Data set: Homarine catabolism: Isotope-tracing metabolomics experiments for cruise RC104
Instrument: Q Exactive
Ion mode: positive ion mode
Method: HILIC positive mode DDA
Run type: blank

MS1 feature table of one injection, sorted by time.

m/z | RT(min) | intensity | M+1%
187.1262 | 21.99 | 9.3e3 | -
243.0163 | 21.99 | 8.6e3 | -
286.9852 | 21.99 | 8.1e3 | -
102.0665 | 21.99 | 8.0e3 | -
295.9778 | 21.99 | 7.2e3 | -
221.9866 | 21.99 | 6.2e3 | -
180.9975 | 21.99 | 6.2e3 | -
222.1122 | 21.99 | 6.1e3 | -
101.0794 | 21.99 | 6.0e3 | -
495.8827 | 21.99 | 5.6e3 | -
114.1109 | 22.01 | 1.1e4 | -
418.9514 | 22.01 | 9.3e3 | -
288.9999 | 22.01 | 8.0e3 | -
234.1333 | 22.01 | 6.5e3 | -
186.0541 | 22.01 | 5.6e3 | -
115.0600 | 22.01 | 5.6e3 | -
154.0047 | 22.01 | 5.5e3 | -
438.9972 | 22.04 | 9.7e3 | -
319.1146 | 22.04 | 9.6e3 | -
242.9955 | 22.04 | 8.7e3 | -
468.9047 | 22.06 | 5.8e3 | -
86.0799 | 22.09 | 8.5e3 | -
230.0842 | 22.09 | 8.3e3 | -
134.0123 | 22.09 | 7.3e3 | -
234.1150 | 22.09 | 6.3e3 | -
167.1064 | 22.09 | 6.0e3 | -
289.9838 | 22.09 | 5.3e3 | -
172.1159 | 22.11 | 7.2e3 | -
362.9269 | 22.11 | 6.7e3 | -
253.9610 | 22.11 | 5.6e3 | -
184.0371 | 22.11 | 5.3e3 | -
244.9343 | 22.13 | 8.4e3 | -
179.0102 | 22.13 | 5.8e3 | -
359.1382 | 22.13 | 5.6e3 | -
343.2951 | 22.16 | 7.6e3 | -
109.1014 | 22.16 | 7.5e3 | -
375.1157 | 22.16 | 7.3e3 | -
87.0558 | 22.16 | 7.0e3 | -
140.0817 | 22.16 | 6.3e3 | -
340.2671 | 22.18 | 1.5e4 | -
142.0478 | 22.18 | 1.4e4 | -
115.0602 | 22.18 | 1.3e4 | -
354.9773 | 22.18 | 8.2e3 | -
106.0378 | 22.18 | 8.0e3 | -
185.0573 | 22.18 | 7.4e3 | -
198.0007 | 22.18 | 7.3e3 | -
178.1225 | 22.18 | 7.2e3 | -
123.0555 | 22.18 | 6.3e3 | -
151.0963 | 22.18 | 6.2e3 | -
241.0226 | 22.18 | 6.0e3 | -
151.1309 | 22.21 | 7.6e3 | -
241.9994 | 22.21 | 7.3e3 | -
190.0497 | 22.21 | 7.0e3 | -
353.9807 | 22.21 | 6.6e3 | -
203.9554 | 22.23 | 9.5e3 | -
519.8883 | 22.23 | 7.6e3 | -
105.0742 | 22.23 | 6.9e3 | -
163.0752 | 22.23 | 6.4e3 | -
252.1438 | 22.23 | 6.3e3 | -
102.0552 | 22.23 | 5.7e3 | -
115.0589 | 22.26 | 1.3e4 | -
269.9736 | 22.26 | 1.0e4 | -
203.0064 | 22.26 | 7.2e3 | -
181.9941 | 22.26 | 6.3e3 | -
289.9578 | 22.26 | 5.5e3 | -
470.9377 | 22.28 | 7.9e3 | -
229.1989 | 22.28 | 7.8e3 | -
260.9970 | 22.28 | 6.0e3 | -
122.9699 | 22.30 | 7.4e3 | -
169.0470 | 22.30 | 7.2e3 | -
649.8816 | 22.32 | 7.8e3 | -
175.9899 | 22.32 | 6.5e3 | -
127.0172 | 22.32 | 6.4e3 | -
123.3941 | 22.35 | 9.1e3 | -
89.0795 | 22.35 | 8.4e3 | -
165.0302 | 22.35 | 6.9e3 | -
141.0219 | 22.35 | 6.0e3 | -
295.9775 | 22.35 | 5.5e3 | -
115.0948 | 22.37 | 9.8e3 | -
179.0636 | 22.37 | 8.6e3 | -
238.0346 | 22.37 | 8.5e3 | -
123.0659 | 22.37 | 8.5e3 | -
308.9901 | 22.37 | 8.1e3 | -
268.9768 | 22.37 | 7.9e3 | -
524.8960 | 22.37 | 7.7e3 | -
177.0544 | 22.39 | 2.0e4 | -
273.2532 | 22.39 | 1.5e4 | -
525.8929 | 22.39 | 7.5e3 | -
142.0141 | 22.39 | 6.7e3 | -
158.1650 | 22.39 | 6.2e3 | -
468.9044 | 22.39 | 5.7e3 | -
216.0051 | 22.42 | 6.9e3 | -
648.8851 | 22.42 | 5.3e3 | -
196.9751 | 22.44 | 7.3e3 | -
163.5244 | 22.44 | 5.2e3 | -
234.1850 | 22.47 | 1.0e4 | -
89.0602 | 22.47 | 8.7e3 | -
123.0156 | 22.47 | 7.9e3 | -
669.8657 | 22.47 | 5.5e3 | -
153.0909 | 22.47 | 5.3e3 | -
133.0971 | 22.49 | 9.5e3 | -
117.1023 | 22.49 | 6.4e3 | -
167.1064 | 22.49 | 5.3e3 | -
153.0505 | 22.51 | 1.1e4 | -
184.0372 | 22.51 | 1.0e4 | -
240.9854 | 22.51 | 9.5e3 | -
309.9535 | 22.51 | 7.5e3 | -
145.0970 | 22.51 | 6.6e3 | -
156.0766 | 22.51 | 6.3e3 | -
163.0751 | 22.51 | 5.6e3 | -
193.1334 | 22.51 | 5.3e3 | -
142.0479 | 22.54 | 1.6e4 | -
283.9536 | 22.54 | 9.5e3 | -
123.0551 | 22.54 | 8.0e3 | -
62.9824 | 22.56 | 1.2e4 | -
345.9155 | 22.56 | 8.1e3 | -
226.1799 | 22.56 | 7.3e3 | -
170.1538 | 22.56 | 6.2e3 | -
110.0603 | 22.56 | 6.1e3 | -
161.0406 | 22.56 | 6.1e3 | -
73.0654 | 22.56 | 5.7e3 | -
131.1178 | 22.59 | 7.9e3 | -
451.8930 | 22.59 | 6.2e3 | -
524.8960 | 22.59 | 6.1e3 | -
180.9974 | 22.59 | 5.7e3 | -
245.9683 | 22.59 | 5.5e3 | -
112.0952 | 22.61 | 6.8e3 | -
164.0336 | 22.61 | 6.7e3 | -
543.9408 | 22.61 | 6.5e3 | -
98.0604 | 22.61 | 6.1e3 | -
343.2950 | 22.61 | 5.7e3 | -
98.9845 | 22.61 | 5.4e3 | -
95.0188 | 22.63 | 7.3e3 | -
317.9291 | 22.63 | 5.1e3 | -
134.0124 | 22.66 | 6.4e3 | -
112.0759 | 22.66 | 5.9e3 | -
178.0823 | 22.68 | 7.8e3 | -
324.2164 | 22.68 | 5.8e3 | -
122.0714 | 22.68 | 5.2e3 | -
150.0266 | 22.70 | 9.5e3 | -
88.0220 | 22.70 | 6.5e3 | -
125.0822 | 22.70 | 5.6e3 | -
142.0478 | 22.73 | 1.5e4 | -
123.3943 | 22.73 | 1.0e4 | -
361.9188 | 22.73 | 7.5e3 | -
184.0316 | 22.73 | 6.4e3 | -
354.9773 | 22.73 | 5.5e3 | -
309.9534 | 22.73 | 5.4e3 | -
158.1539 | 22.75 | 1.1e4 | -
102.0289 | 22.75 | 5.6e3 | -
324.9675 | 22.77 | 7.0e3 | -
519.8882 | 22.77 | 5.7e3 | -
112.0507 | 22.80 | 8.3e3 | -
253.9521 | 22.80 | 6.4e3 | -
257.9863 | 22.80 | 6.1e3 | -
185.0573 | 22.82 | 7.7e3 | -
123.0550 | 22.82 | 6.0e3 | -
118.1227 | 22.85 | 1.0e4 | -
138.9687 | 22.85 | 9.1e3 | -
499.9508 | 22.85 | 7.7e3 | -
418.9513 | 22.85 | 6.9e3 | -
238.0346 | 22.85 | 5.7e3 | -
123.1123 | 22.85 | 5.5e3 | -
172.1159 | 22.87 | 7.8e3 | -
222.9523 | 22.87 | 7.1e3 | -
102.0552 | 22.87 | 6.5e3 | -
196.9751 | 22.87 | 6.1e3 | -
142.0479 | 22.89 | 2.0e4 | -
132.1019 | 22.89 | 7.6e3 | -
327.9434 | 22.89 | 7.3e3 | -
163.0292 | 22.89 | 7.2e3 | -
409.9838 | 22.89 | 5.9e3 | -
145.0187 | 22.92 | 1.2e4 | -
224.9871 | 22.92 | 9.7e3 | -
329.9786 | 22.92 | 6.7e3 | -
228.1050 | 22.92 | 6.1e3 | -
259.0203 | 22.94 | 1.2e4 | -
74.5311 | 22.94 | 1.1e4 | -
214.0316 | 22.94 | 5.7e3 | -
303.9586 | 22.94 | 5.6e3 | -
214.9712 | 22.97 | 9.6e3 | -
518.8924 | 22.97 | 8.7e3 | -
252.1438 | 22.97 | 7.4e3 | -
186.0164 | 22.97 | 6.1e3 | -
96.0560 | 22.97 | 5.5e3 | -
141.0138 | 22.99 | 2.4e4 | -
114.9554 | 22.99 | 1.8e4 | -
648.8841 | 22.99 | 1.0e4 | -
123.3938 | 23.01 | 1.4e4 | -
498.9143 | 23.01 | 1.0e4 | -
308.9900 | 23.01 | 8.9e3 | -
163.5243 | 23.01 | 7.6e3 | -
123.0654 | 23.04 | 1.1e4 | -
500.9473 | 23.04 | 1.0e4 | -
257.1526 | 23.04 | 9.0e3 | -
495.8827 | 23.04 | 7.7e3 | -
164.6118 | 23.04 | 7.0e3 | -
214.1472 | 23.04 | 6.9e3 | -
126.0349 | 23.06 | 2.0e4 | -
98.9890 | 23.06 | 1.1e4 | -
